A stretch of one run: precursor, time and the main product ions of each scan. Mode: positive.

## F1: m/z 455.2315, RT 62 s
strong (>30%): 435.2307
medium (5-30%): 206.1474 228.1176 230.0945 251.0569 268.0718 313.0977 322.1118 325.1197 436.2413

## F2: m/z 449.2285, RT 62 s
strong (>30%): 244.0944
medium (5-30%): 206.1472 228.1056 244.9120 245.0661 245.0978 267.0990 432.0026

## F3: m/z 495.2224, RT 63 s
strong (>30%): 290.0910 449.2167
medium (5-30%): 214.0754 228.1213 244.0843 262.0993 319.1582 374.1434 375.1513 450.2126

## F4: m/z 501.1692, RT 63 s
strong (>30%): 228.1215 260.0560 296.0350 465.1914
medium (5-30%): 184.0061 242.0469 297.0373 335.1215 339.9197 465.2543

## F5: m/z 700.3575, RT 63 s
strong (>30%): 228.1295 244.0791 290.0849 374.1386 449.2150 495.2286
medium (5-30%): 244.1005 286.0751 498.1987 585.0930

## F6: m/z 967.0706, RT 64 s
strong (>30%): 922.0092
medium (5-30%): 228.1184 519.9215 555.1835 572.8218 677.9687 789.9991 923.0063
weak (<5%): 571.7299 666.1534

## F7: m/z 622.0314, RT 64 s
strong (>30%): 622.0294
medium (5-30%): 229.9212 268.0186 330.0156 455.9923 540.0110
weak (<5%): 228.1258 287.9580 380.0189 485.1893

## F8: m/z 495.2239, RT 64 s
strong (>30%): 244.0786 288.0809 449.2167
medium (5-30%): 228.1226 244.1207 262.0937 319.1559 356.1392 374.1447 450.2235

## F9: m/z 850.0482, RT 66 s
strong (>30%): 228.1250 808.0089 809.0002 850.0385
medium (5-30%): 206.1449 299.9258 305.1635 357.9532 503.1230 675.9655

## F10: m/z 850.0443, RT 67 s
strong (>30%): 807.9988 808.9999 850.0541
medium (5-30%): 228.1216 254.9816 299.9211 355.9503 540.5173 543.9559 675.9713

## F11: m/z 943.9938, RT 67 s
strong (>30%): 407.7601 943.9832
medium (5-30%): 228.1173 249.0628 414.2162 534.9038 590.8071 690.0378 706.0084 907.0871

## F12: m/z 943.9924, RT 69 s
strong (>30%): 943.9902
medium (5-30%): 228.1198 230.1323 356.8181 504.8665 524.0626 555.9962 644.7848 733.7919 773.8905

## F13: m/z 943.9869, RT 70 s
strong (>30%): 943.9865
medium (5-30%): 205.1078 206.1426 228.1157 228.1312 230.1174 440.8105 512.0297 617.8660 746.5060

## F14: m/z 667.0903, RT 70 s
strong (>30%): 622.0258
medium (5-30%): 164.9173 228.1260 246.9840 262.8983 341.0037 371.9694 477.9890 600.0605 623.0220

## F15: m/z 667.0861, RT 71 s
strong (>30%): 622.0338 623.0405
medium (5-30%): 228.1267 229.9182 384.3134 462.0158 475.9875 558.0157 589.0982 624.0339

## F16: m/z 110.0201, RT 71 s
strong (>30%): 98.5096
medium (5-30%): 77.5117 88.0239 89.5026 97.5129 99.5111

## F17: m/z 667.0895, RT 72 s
strong (>30%): 622.0308
medium (5-30%): 228.1230 397.9314 415.9655 462.0021 573.0858 603.2915 622.2715 623.0441
weak (<5%): 614.8012

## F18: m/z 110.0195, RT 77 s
strong (>30%): 90.5274 98.5122 102.0325
medium (5-30%): 98.5719

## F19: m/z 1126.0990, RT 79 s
strong (>30%): 205.0996 922.0178 923.0214
medium (5-30%): 189.0708 228.1257 321.9336 707.1550 843.5967 905.5665 1067.8804

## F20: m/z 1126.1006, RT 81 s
strong (>30%): 205.0963
medium (5-30%): 188.0694 205.0536 205.1475 276.0963 661.9680 728.0571 922.0167 923.0024 944.0062

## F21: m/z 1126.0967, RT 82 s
strong (>30%): 188.0703 205.0959
medium (5-30%): 189.0763 206.0989 208.0934 466.9418 767.6609 922.0058 1029.6058 1083.9167

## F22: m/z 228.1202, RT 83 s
strong (>30%): 228.1239
medium (5-30%): 128.9480 183.1133 186.9620 198.0078 211.1105
weak (<5%): 184.1212

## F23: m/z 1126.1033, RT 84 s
strong (>30%): 188.0705 205.0966 206.0988
medium (5-30%): 206.1772 249.0580 727.6626 921.9775 922.0336 922.9957 1082.1420

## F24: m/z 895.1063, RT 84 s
strong (>30%): 807.9915 850.0411
medium (5-30%): 227.0880 228.1196 316.1338 585.8256 627.7211 807.8887 809.0125 819.9127

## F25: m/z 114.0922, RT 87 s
strong (>30%): 114.0921
medium (5-30%): 90.9474

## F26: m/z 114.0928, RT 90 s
strong (>30%): 114.0922
medium (5-30%): 113.9637 114.0587

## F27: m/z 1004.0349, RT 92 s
strong (>30%): 228.1205 943.9797 945.0007
medium (5-30%): 284.1888 544.9631 576.8711 738.9023 742.3677 949.6217 959.7232

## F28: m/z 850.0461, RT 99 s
strong (>30%): 808.0095
medium (5-30%): 299.9247 339.9366 340.9481 435.7494 494.7211 636.0135 675.9807 809.0284 814.8277

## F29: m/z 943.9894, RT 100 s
strong (>30%): 943.9955
medium (5-30%): 226.1112 381.0894 489.9546 525.8600 588.9407 815.2834 848.4189 905.3160 942.4066

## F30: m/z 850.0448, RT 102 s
strong (>30%): 808.0062 809.0012 850.0391
medium (5-30%): 383.9464 402.9574 431.9445 561.9727 672.6899 675.9689 676.9901

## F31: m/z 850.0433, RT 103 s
strong (>30%): 807.9964
medium (5-30%): 207.1467 226.1244 228.1264 448.8763 637.8663 675.9671 677.0013 807.9312 809.0079

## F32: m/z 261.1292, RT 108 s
strong (>30%): 154.9347 188.0727 203.0861 244.1252

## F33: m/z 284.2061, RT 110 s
strong (>30%): 239.1496
medium (5-30%): 103.0401 114.1355 120.0849 124.9375 125.0915 133.0873 221.0877 240.1553 241.1974

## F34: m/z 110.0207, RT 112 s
strong (>30%): 98.5108
medium (5-30%): 99.0185
weak (<5%): 94.4774

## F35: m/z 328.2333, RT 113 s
strong (>30%): 247.1197 283.1789 328.2322
medium (5-30%): 97.1068 183.1163 233.0966 283.0761 284.1787 311.1180 311.1485

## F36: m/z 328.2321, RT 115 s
strong (>30%): 283.1772
medium (5-30%): 130.0849 133.0869 200.0226 243.1810 247.1187 264.1251 267.2799 285.1832 285.2544

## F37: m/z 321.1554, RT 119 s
strong (>30%): 303.1361 321.1570
medium (5-30%): 175.9987 181.0695 247.1757 277.0894 296.0843 303.3687 304.1402 319.1447

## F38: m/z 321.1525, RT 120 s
strong (>30%): 303.1431 319.1367 321.1487
medium (5-30%): 205.0961 205.1225 206.1420 211.0928 236.9243 284.7873 304.3048

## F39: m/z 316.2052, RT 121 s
strong (>30%): 161.1362 173.1275 175.0894 216.1240 263.1485 264.1548 290.0669 298.1493
medium (5-30%): 157.0873 171.0660

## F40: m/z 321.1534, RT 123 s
strong (>30%): 303.1535 319.1447 321.1541
medium (5-30%): 119.0851 122.1051 162.0699 247.1216 303.2279 319.0455

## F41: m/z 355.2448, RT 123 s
strong (>30%): 204.1219 310.1876
medium (5-30%): 116.0530 131.0955 133.0846 191.0371 253.9451 309.2460 312.1873 336.1990

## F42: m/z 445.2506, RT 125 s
strong (>30%): 228.1280
medium (5-30%): 152.0710 210.0380 240.1270 282.0229 322.9952 324.9709 326.7618 366.1617 443.2664

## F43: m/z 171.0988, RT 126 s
strong (>30%): 171.0979
medium (5-30%): 128.0782 129.1013 130.9652 144.1069 165.9978
weak (<5%): 130.0046

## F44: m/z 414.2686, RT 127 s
strong (>30%): 414.2701
medium (5-30%): 119.0912 208.1019 220.1501 221.1570 222.1506 264.1794 301.1351 336.2210 353.0919

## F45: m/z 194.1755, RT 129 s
strong (>30%): 135.0279 153.0534 154.9637

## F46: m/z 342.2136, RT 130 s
strong (>30%): 297.1574 342.2136
medium (5-30%): 134.0872 200.9888 239.1608 274.9777 279.1451 297.2106 298.1764 299.1616

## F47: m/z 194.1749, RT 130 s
strong (>30%): 129.0154 148.0991 176.0815 177.0763

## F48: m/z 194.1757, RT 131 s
strong (>30%): 89.0578 117.0877 119.1392 153.0280
medium (5-30%): 114.0158

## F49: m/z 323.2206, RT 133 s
strong (>30%): 188.1267 278.1579
medium (5-30%): 131.0481 205.0888 231.1528 266.2535 276.9788 279.1175 281.9824 296.1688

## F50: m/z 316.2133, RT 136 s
strong (>30%): 170.0806 188.1287 299.1617 316.2118
medium (5-30%): 165.0952 171.0827 187.1041 197.0931 278.1588 299.1162

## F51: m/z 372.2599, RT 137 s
strong (>30%): 327.2033 328.2103 372.2591
medium (5-30%): 133.0856 169.1332 177.1120 239.1448 283.1652 315.9457 354.2070

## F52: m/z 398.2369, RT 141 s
strong (>30%): 160.0993 248.1452 354.2109
medium (5-30%): 205.1243 220.1447 292.1754 352.1902 364.2141 380.2301 381.2247

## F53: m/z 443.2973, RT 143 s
strong (>30%): 398.2390
medium (5-30%): 160.1002 204.1223 205.1257 248.1490 292.1786 370.2403 380.2234 381.2255 399.2393

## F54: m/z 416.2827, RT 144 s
strong (>30%): 371.2284 416.2825
medium (5-30%): 133.0844 177.1117 204.1256 248.1549 372.2284 380.2247 398.2342 399.2441

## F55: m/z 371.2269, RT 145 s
strong (>30%): 177.1129 371.2218
medium (5-30%): 89.0591 133.0882 178.1157 196.0599 221.1379 269.1480 327.2010 369.2095

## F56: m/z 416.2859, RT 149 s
strong (>30%): 398.2387 416.2853
medium (5-30%): 133.0862 371.2273 372.2299
weak (<5%): 177.1085 327.1991 353.2194 399.1842 399.2449

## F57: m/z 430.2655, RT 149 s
strong (>30%): 385.2035 430.2664
medium (5-30%): 113.0615 114.0547 215.1437 226.1047 228.1153 257.1417 386.2098 413.2631

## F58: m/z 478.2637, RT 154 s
strong (>30%): 478.2660
medium (5-30%): 198.0368 217.1086 229.1194 242.0761 404.2415 406.7582 428.1010 433.7088 460.2972

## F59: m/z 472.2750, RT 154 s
strong (>30%): 455.2511 456.2766
medium (5-30%): 174.1119 218.1379 350.2240 405.2205 429.2393 438.2626 457.2777 472.2801

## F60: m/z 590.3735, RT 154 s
strong (>30%): 83.0479 169.0954 210.9902 229.1186 264.1777 335.0328 352.2100 375.2432 383.1902 476.1097

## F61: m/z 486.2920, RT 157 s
strong (>30%): 204.1227 248.1477 336.2039 486.2920
medium (5-30%): 160.0939 292.1788 337.2061 380.2276 442.2733 470.2628

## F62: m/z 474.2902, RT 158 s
strong (>30%): 271.1107 429.2347 456.2747 474.2907
medium (5-30%): 112.0451 299.2097 306.1906 424.1700 430.2677 455.2533

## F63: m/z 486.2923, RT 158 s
strong (>30%): 248.1459 486.2904
medium (5-30%): 168.9422 186.1357 220.1550 264.1740 292.1780 324.0829 429.4968 440.2596

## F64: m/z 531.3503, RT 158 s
strong (>30%): 248.1505 292.1699 486.2915 516.3054
medium (5-30%): 249.1497 336.2017 380.2331 409.1788 514.2839 523.2903

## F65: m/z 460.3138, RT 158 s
strong (>30%): 204.1273 227.0665 255.1193 293.1558 383.2167 397.2161 415.2541 443.2111 444.2137 460.3075

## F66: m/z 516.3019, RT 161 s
strong (>30%): 218.1378 262.1683 306.1963 350.2176 394.2409 499.2709 500.3088 501.3168 516.3005
medium (5-30%): 307.1962

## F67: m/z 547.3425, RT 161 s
strong (>30%): 530.3118
medium (5-30%): 204.1226 248.1494 262.1667 292.1728 336.2021 350.2179 380.2282 500.3067 531.3202

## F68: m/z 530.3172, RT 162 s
strong (>30%): 292.1766 530.3183
medium (5-30%): 204.1275 220.1532 248.1464 336.2062 380.2340 486.2874 502.3308 512.3014

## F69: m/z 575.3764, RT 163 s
strong (>30%): 336.2021 530.3200
medium (5-30%): 264.1823 292.1780 337.2040 380.2264 424.2577 502.3245 531.3240 561.3278

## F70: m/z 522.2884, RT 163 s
strong (>30%): 519.3259 522.2852
medium (5-30%): 103.0400 106.0749 175.0184 188.1595 223.1304 346.2438 498.4813 520.3266

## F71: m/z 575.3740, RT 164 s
strong (>30%): 336.1995 530.3168 531.3187
medium (5-30%): 135.0793 197.1284 213.1589 248.1414 292.1796 426.6810 532.3168

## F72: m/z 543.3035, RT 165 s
strong (>30%): 543.3034
medium (5-30%): 87.0449 130.0871 155.0690 215.0938 262.1690 262.2093 306.1894 394.2566 438.2758

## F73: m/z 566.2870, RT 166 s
strong (>30%): 131.0834 217.0997 240.1231 263.1687 295.1146 305.1493 349.1928 454.2524 493.2253 546.3384

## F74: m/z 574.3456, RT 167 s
strong (>30%): 292.1753 574.3458
medium (5-30%): 204.1252 248.1502 293.1798 336.2023 337.2114 380.2240 424.2565 530.3342

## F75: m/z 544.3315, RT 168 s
strong (>30%): 262.1643 306.2024 320.9205 327.0486 350.2187 487.2147 502.3301 530.3166 541.2675 542.2692

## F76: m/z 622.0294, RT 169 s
strong (>30%): 622.0317
medium (5-30%): 204.1193 292.1730 336.1966 380.2284 477.9924 558.0220 574.3414 575.3555 604.3571

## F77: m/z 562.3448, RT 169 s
strong (>30%): 562.3434
medium (5-30%): 102.0653 151.1017 189.1283 236.1141 272.0407 517.2864 518.2900 543.3007 560.3356

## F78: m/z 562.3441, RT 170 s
strong (>30%): 133.0862 543.3052 544.3159 547.3334 560.3204 562.3423
medium (5-30%): 89.0599 229.1020 333.1308 398.2376

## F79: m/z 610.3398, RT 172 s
strong (>30%): 610.3391
weak (<5%): 98.0211 139.0716 221.0997 239.9806 305.1593 306.2047 383.1194 528.9619 592.4035

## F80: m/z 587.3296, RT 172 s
strong (>30%): 306.1929 350.2258 394.2495 585.2872 587.3218
medium (5-30%): 129.1010 158.0821 218.1397 262.1632 584.2682

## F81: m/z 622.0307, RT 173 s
strong (>30%): 622.0308
medium (5-30%): 196.9716 225.9308 269.9331 393.9622 477.9871 540.0066 558.0177 611.2950 619.3801

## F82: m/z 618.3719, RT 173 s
strong (>30%): 208.1075 232.9264 248.9346 287.2097 292.1751 380.2515 456.0051 469.2769 590.4069 602.3441

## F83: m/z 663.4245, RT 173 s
strong (>30%): 410.2220 618.3710 619.3785 622.0267
medium (5-30%): 218.1410 228.1283 336.1947 424.2505 596.2543 648.3809

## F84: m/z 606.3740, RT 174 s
strong (>30%): 606.3704
medium (5-30%): 177.1184 207.1149 283.1793 361.0536 438.6638 561.3133 587.3317 588.3219 604.3557

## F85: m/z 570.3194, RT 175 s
strong (>30%): 86.1035 203.1576 215.0745 446.0317 555.7184 567.3569 568.3796 570.3134
medium (5-30%): 295.1743 448.0372

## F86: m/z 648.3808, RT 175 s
strong (>30%): 631.3524 632.3818 648.3796
medium (5-30%): 262.1677 306.1928 350.2140 394.2377 438.2758 482.2904 633.3884

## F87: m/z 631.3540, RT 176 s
strong (>30%): 262.1697 306.1877 350.2193 438.2734 629.3083 631.3549
medium (5-30%): 177.1284 218.1455 245.0291 501.1435

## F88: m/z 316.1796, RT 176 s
strong (>30%): 89.0605 133.0878 166.0818 188.1024 251.0772 279.0735 307.6809 310.0478
medium (5-30%): 201.1293 206.1359

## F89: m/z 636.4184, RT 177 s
strong (>30%): 636.4157
medium (5-30%): 133.0871 591.3516
weak (<5%): 177.1118 395.2498 416.0374 590.0182 592.3558 600.3466 634.1363

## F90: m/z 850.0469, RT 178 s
strong (>30%): 807.9968 850.0527
medium (5-30%): 135.0796 440.0054 563.9654 675.9728 736.1561 802.2811 809.0057 810.0007

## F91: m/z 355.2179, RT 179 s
strong (>30%): 89.0602 103.0469 133.0865 155.0655 177.1120 208.1012 241.1282 338.1967 339.1961
medium (5-30%): 285.1650

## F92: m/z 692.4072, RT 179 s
strong (>30%): 676.4071 692.4095
medium (5-30%): 155.0699 177.1125 262.1690 350.2157 394.2435 675.3887 677.4122
weak (<5%): 438.2704

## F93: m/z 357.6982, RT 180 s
strong (>30%): 133.0828 213.0984 217.1017 261.1271 264.1554 304.1460 305.1535 311.1357 349.1837 350.2174

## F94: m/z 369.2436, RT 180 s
strong (>30%): 147.1014 336.1992 337.1684 353.7173 354.2285 369.2489
medium (5-30%): 133.0862 169.1000 253.1707 265.1829

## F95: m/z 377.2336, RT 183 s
strong (>30%): 133.0848 360.2046 360.7168
medium (5-30%): 173.0801 185.1136 186.0840 195.1316 248.1530 264.1749 336.1976

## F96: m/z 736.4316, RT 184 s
strong (>30%): 736.4317
medium (5-30%): 239.1485 301.1704 327.1991 394.2459 438.2782 594.7489 621.3685 719.3988 720.4361

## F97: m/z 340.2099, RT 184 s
strong (>30%): 89.0592 133.0876 177.1135
medium (5-30%): 90.0622 102.0686 189.1296 193.0487 221.1394 274.1716 327.1970

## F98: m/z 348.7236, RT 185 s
strong (>30%): 89.0616 133.0872 177.1146 266.1617 340.2081
medium (5-30%): 107.0679 160.0290 177.0731 238.1259 287.1691

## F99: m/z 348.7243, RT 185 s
strong (>30%): 89.0580 133.0866 177.1111 208.1333 221.1358 228.1309 340.2144
medium (5-30%): 130.0898 135.0030 139.0491

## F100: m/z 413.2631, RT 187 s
strong (>30%): 133.0858 226.1032 228.1179 336.2015 397.7362 398.2403
medium (5-30%): 173.0766 191.1336 309.1946 397.9648

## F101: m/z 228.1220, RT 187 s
strong (>30%): 228.1189
medium (5-30%): 109.0659 164.1182 181.1187 182.1308 191.0338 191.1755 209.1244
weak (<5%): 121.8353 210.9007

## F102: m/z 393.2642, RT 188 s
strong (>30%): 87.0437 89.0634 149.0279 159.0663 163.1121 211.1028 237.1223 255.1298 273.0718 353.2137

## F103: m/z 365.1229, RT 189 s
strong (>30%): 365.1221
medium (5-30%): 89.0644 131.0645 133.0885 177.1151 199.0909 227.1424 243.1382 276.2011 345.1799

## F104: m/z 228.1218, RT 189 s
strong (>30%): 102.9458 127.1067 139.0757 155.1037 172.1137 181.1241 187.9246
medium (5-30%): 145.9268

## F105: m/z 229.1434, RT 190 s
strong (>30%): 229.1449
medium (5-30%): 109.0992 117.9362 119.0868 149.1310 155.0857 156.1065 210.9037

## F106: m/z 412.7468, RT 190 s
strong (>30%): 89.0601 133.0869 263.1517 404.2331
medium (5-30%): 85.0265 166.0900 228.1166 243.1445 381.2125 382.2395

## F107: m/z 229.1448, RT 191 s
strong (>30%): 229.1441
medium (5-30%): 101.0067 109.0908 110.1058 143.9932 155.0826 155.1098
weak (<5%): 107.0885 183.0750

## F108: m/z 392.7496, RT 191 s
strong (>30%): 89.0599 133.0857 177.1126 221.1367 384.2350 384.7354
medium (5-30%): 90.0681 155.1067 243.1546 320.1778

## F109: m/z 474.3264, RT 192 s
strong (>30%): 269.1366 457.3031
medium (5-30%): 95.0880 191.1283 228.1257 249.1751 311.1911 321.1104 382.2625 458.3012

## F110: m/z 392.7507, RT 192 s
strong (>30%): 133.0872 177.1073 221.1342 309.1902 384.7315
medium (5-30%): 103.0441 111.1220 134.0884 230.1446 385.2428

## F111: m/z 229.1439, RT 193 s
strong (>30%): 229.1419
medium (5-30%): 109.1100 155.1069 156.0996 173.1164 182.0891 211.2322 212.1475 212.8169
weak (<5%): 212.0086

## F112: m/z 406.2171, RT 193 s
strong (>30%): 89.0619 103.0390 109.1049 111.0812 133.0833 177.1101 283.1746 363.2172 395.2322 404.1037

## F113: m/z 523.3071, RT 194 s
strong (>30%): 133.0871 523.3027
medium (5-30%): 89.0579 221.1308 250.1362 257.1442 322.9150 383.1567 476.2520 501.1451

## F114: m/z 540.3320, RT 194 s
strong (>30%): 104.0769 107.0878 134.0956 319.1483 437.2398 480.4744 498.4959 534.2879
medium (5-30%): 152.0583 244.0963

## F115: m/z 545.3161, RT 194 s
strong (>30%): 89.0567 107.0795 113.0605 133.0856 134.0860 177.1105 243.1212 492.2943 545.3108
medium (5-30%): 111.0441

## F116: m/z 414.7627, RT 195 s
strong (>30%): 89.0588 133.0868 177.1100 406.2548
medium (5-30%): 221.1348 229.1251 230.1508 243.1556 337.1545 397.2489

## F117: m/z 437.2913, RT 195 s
strong (>30%): 89.0760 175.1012 215.1389 233.0708 331.7242 417.1402 419.1649 428.2266 434.7542 435.2077

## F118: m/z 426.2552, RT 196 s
strong (>30%): 133.0880 144.0749 177.1113 417.7450
medium (5-30%): 84.0525 124.0822 265.1611 392.0199 407.7473 417.2550

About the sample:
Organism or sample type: Homo sapiens
MS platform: maXis
Preparation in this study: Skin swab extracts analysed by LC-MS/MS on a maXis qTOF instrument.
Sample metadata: material: skin swab extract
Project: skin swabs
Repository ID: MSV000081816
